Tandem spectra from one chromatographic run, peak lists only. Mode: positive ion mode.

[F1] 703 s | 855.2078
223.0625 8
285.0095 5
299.0596 11
300.0618 7
301.0602 6
355.0685 22
356.0691 13
357.0661 16
359.0289 8
360.0276 7
361.0263 6
371.1010 7
372.1013 5
855.2040 100

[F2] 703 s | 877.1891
359.0544 38
360.0570 16
433.0742 36
434.0738 11
435.0754 9
467.0993 46
468.1059 20
469.1034 11
541.1199 100
542.1203 57
543.1165 37
544.1187 12
615.1393 11
616.1404 10

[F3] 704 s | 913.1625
147.0531 5
167.0589 5
433.0781 6
543.1135 5
855.2060 100
856.1418 4
856.2064 60
857.0915 5
857.2035 66
858.2195 28
859.2059 5

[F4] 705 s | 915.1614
223.0639 8
439.1553 6
476.2570 5
541.1215 9
855.1252 9
855.2110 100
856.1270 5
856.2056 71
857.2039 59
858.2054 28
859.2054 10
913.1503 5

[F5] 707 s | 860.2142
856.2070 48
857.2083 100
858.2084 83
860.2070 22

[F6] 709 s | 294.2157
125.0694 26
134.0928 7
137.0719 8
193.1318 20
221.1613 20
222.1670 14
237.1231 8
247.1406 17
248.1377 8
249.1576 100
250.1611 12
251.1676 9
292.2030 11
294.2191 34

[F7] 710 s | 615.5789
131.0051 5
175.0340 12
188.0294 6
203.0197 7
223.1018 9
255.1285 6
335.2235 6
358.0359 7
463.0327 6
615.5804 100

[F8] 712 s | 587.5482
175.0336 12
184.9809 5
205.0453 6
229.0789 8
435.0114 6
437.1991 9
587.5483 100

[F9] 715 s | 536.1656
167.0529 31
221.0781 9
223.0633 12
225.0430 12
239.0968 20
281.0538 16
282.2810 8
299.0612 100
300.0631 27
301.0573 23
344.9760 27
359.0321 20
415.0381 15
416.0425 7

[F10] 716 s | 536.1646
147.0667 5
149.0439 6
167.0543 37
223.0614 5
225.0439 10
239.0946 17
281.0494 13
299.0611 100
300.0623 27
301.0588 13
344.9756 20
359.0272 12
415.0345 19
416.0331 5

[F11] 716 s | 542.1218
149.0590 2
165.0007 3
167.0549 9
169.0497 6
171.0468 2
175.0326 3
283.0454 2
283.2579 2
300.0602 4
301.0579 8
302.0566 5
346.9783 2
499.2782 2
542.1209 100

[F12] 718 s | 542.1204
167.0515 3
168.0563 2
169.0508 3
175.0349 4
284.2977 2
300.0588 7
301.0535 8
302.0602 10
303.0492 4
346.9800 4
416.0310 2
418.0385 2
440.8588 2
542.1227 100

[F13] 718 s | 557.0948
154.9690 39
160.0322 58
175.0317 100
215.0823 53
283.1289 44
299.9782 40
317.0399 51
346.2042 48
465.2565 52
483.2468 85
511.2562 51

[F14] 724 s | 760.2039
223.0634 80
225.0458 33
285.0116 16
297.0833 15
299.0613 100
300.0637 33
301.0586 20
355.0723 90
356.0753 22
357.0670 13
359.0292 18
371.1033 33
373.0772 14
429.0887 14

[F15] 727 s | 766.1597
175.0328 19
223.0611 20
224.0574 8
225.0587 16
285.0084 9
299.0594 22
300.0574 8
301.0591 22
355.0705 11
356.0719 18
357.0696 18
358.0725 9
373.0995 14
766.1544 100

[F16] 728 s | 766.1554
223.0616 18
225.0369 10
287.0025 5
299.0591 27
300.0558 9
301.0596 10
302.0628 10
355.0629 9
356.0691 9
357.0639 10
358.0521 5
362.0202 6
374.0924 5
766.1564 100

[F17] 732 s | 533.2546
138.0510 10
162.0457 6
175.0331 100
176.0417 15
176.0630 13
226.9622 7
279.1265 10
360.1430 6
369.2002 6
392.2096 19
489.2705 24
490.2762 12
531.3764 8
531.4762 6

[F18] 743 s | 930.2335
223.0662 13
299.0676 15
355.0704 34
356.0717 37
357.0638 26
359.0290 15
360.0330 13
361.0285 20
371.1059 15
373.0981 15
430.0926 12
431.0929 14
432.0874 14
930.2300 100

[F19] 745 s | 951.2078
175.0313 8
433.0742 56
434.0834 14
435.0742 10
467.0934 21
468.1012 17
469.1155 10
507.0935 12
541.1199 100
542.1238 59
543.1154 20
544.1202 11
615.1370 27
616.1337 14

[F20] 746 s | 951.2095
359.0596 11
433.0739 47
435.0807 8
467.1000 28
468.1021 13
469.1036 7
507.0956 13
541.1189 100
542.1193 41
543.1165 36
544.1101 9
615.1346 17
616.1389 15
617.1454 7

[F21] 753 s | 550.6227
122.0163 7
140.0657 5
175.0303 8
176.0647 11
180.0315 5
198.0738 6
201.0253 5
210.0449 6
211.0298 6
219.0149 6
232.0596 5
440.0269 5
548.2570 5
550.6296 100

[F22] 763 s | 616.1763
167.0555 46
239.0936 73
240.0942 50
241.0909 67
287.0070 58
299.0648 41
300.0630 42
301.0580 66
302.0610 33
356.0692 44
357.0681 100
358.0676 69
359.0660 39
420.9948 32

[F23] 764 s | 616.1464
167.0555 51
169.0512 31
239.0937 75
240.0971 71
241.0922 66
287.0063 60
299.0606 35
300.0626 42
301.0592 76
355.0695 35
356.0680 68
357.0681 96
358.0683 100
359.0626 56

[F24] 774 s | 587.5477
175.0320 5
176.0604 9
210.0517 6
226.9310 4
239.0246 5
303.1174 4
359.3054 4
437.1876 5
519.2710 4
543.2476 4
587.5458 100

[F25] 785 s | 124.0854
106.0581 3
107.0582 20
122.0814 6
124.0850 100

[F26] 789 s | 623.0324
289.9415 7
291.9388 7
331.9530 7
351.9616 9
393.9691 23
413.9730 12
415.9715 11
455.9873 14
475.9948 18
477.9872 32
540.0049 94
541.0031 12
558.0145 26
623.0312 100

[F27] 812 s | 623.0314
289.9411 6
331.9525 11
351.9587 10
353.9527 6
393.9684 19
413.9750 16
415.9735 14
455.9877 20
475.9923 21
477.9891 42
540.0060 100
541.0112 11
558.0156 34
623.0320 95

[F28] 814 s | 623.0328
289.9433 9
331.9535 10
351.9602 8
393.9704 22
413.9765 15
415.9717 12
455.9869 18
475.9897 22
477.9887 39
540.0050 95
541.0090 15
558.0148 32
559.0189 7
623.0327 100

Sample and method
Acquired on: maXis
Study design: Cutibacterium acnes and Staphylococcus aureus were grown alone and together in BHI liquid medium under anaerobic conditions for 3-5 days. Culture supernatants were extracted with XAD16 resin to compare the metabolites of monocultures and cocultures. Medium blanks, solvent blanks and a standard mix were also run.
Run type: blank
Method: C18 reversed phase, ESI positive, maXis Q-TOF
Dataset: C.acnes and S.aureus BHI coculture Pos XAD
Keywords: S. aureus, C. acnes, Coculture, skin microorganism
